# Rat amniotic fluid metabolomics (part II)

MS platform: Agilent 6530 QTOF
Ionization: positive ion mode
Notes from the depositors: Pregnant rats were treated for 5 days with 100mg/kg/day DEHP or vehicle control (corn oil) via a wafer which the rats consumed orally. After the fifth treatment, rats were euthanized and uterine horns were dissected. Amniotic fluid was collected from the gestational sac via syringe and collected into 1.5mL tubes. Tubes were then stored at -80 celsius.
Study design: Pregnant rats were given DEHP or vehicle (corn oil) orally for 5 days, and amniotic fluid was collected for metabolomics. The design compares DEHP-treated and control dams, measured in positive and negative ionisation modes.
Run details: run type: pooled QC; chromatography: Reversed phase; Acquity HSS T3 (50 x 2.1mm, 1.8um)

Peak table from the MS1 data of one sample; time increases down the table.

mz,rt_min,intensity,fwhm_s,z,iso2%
420.314,26.10,6.4e3,3,-,-
813.673,26.10,4.1e3,3,-,-
823.896,26.13,1.6e4,5,-,-
835.902,26.13,8.4e3,4,-,-
141.967,26.13,7.7e3,16,-,-
836.885,26.13,7.1e3,5,-,-
420.404,26.13,6.6e3,4,-,-
810.850,26.13,5.5e3,6,-,-
811.867,26.13,3.9e3,8,-,-
846.880,26.14,7.2e3,5,-,-
795.859,26.14,5.2e3,10,-,-
691.714,26.15,1.3e4,5,1,-
665.694,26.16,7.3e3,5,1,-
141.000,26.18,2.0e4,16,-,-
101.961,26.18,8.4e3,16,-,-
893.978,26.18,5.9e3,16,1,-
906.018,26.19,1.0e4,12,1,-
142.996,26.19,7.5e3,16,-,-
173.975,26.19,4.5e3,16,-,-
145.961,26.20,2.3e4,16,-,-
174.971,26.20,1.2e4,16,-,-
933.992,26.20,5.9e3,15,1,-
176.967,26.20,8.0e3,16,-,-
743.763,26.20,5.8e3,12,1,-
855.982,26.20,4.3e3,11,1,-
144.985,26.21,4.0e3,13,-,-
211.957,26.21,4.0e3,16,-,-
133.933,26.22,6.5e3,18,-,-
98.957,26.22,5.0e3,16,-,-
671.751,26.22,4.9e3,9,1,-
629.674,26.23,2.0e4,7,1,14
413.361,26.23,1.2e4,8,1,-
941.996,26.23,6.5e3,14,-,-
158.021,26.23,6.4e3,16,-,-
135.928,26.23,4.4e3,37,-,-
943.019,26.23,4.4e3,11,-,-
188.994,26.23,4.1e3,16,-,-
186.998,26.24,2.3e4,16,-,-
188.936,26.24,5.5e3,16,-,-
825.907,26.24,5.3e3,6,-,-
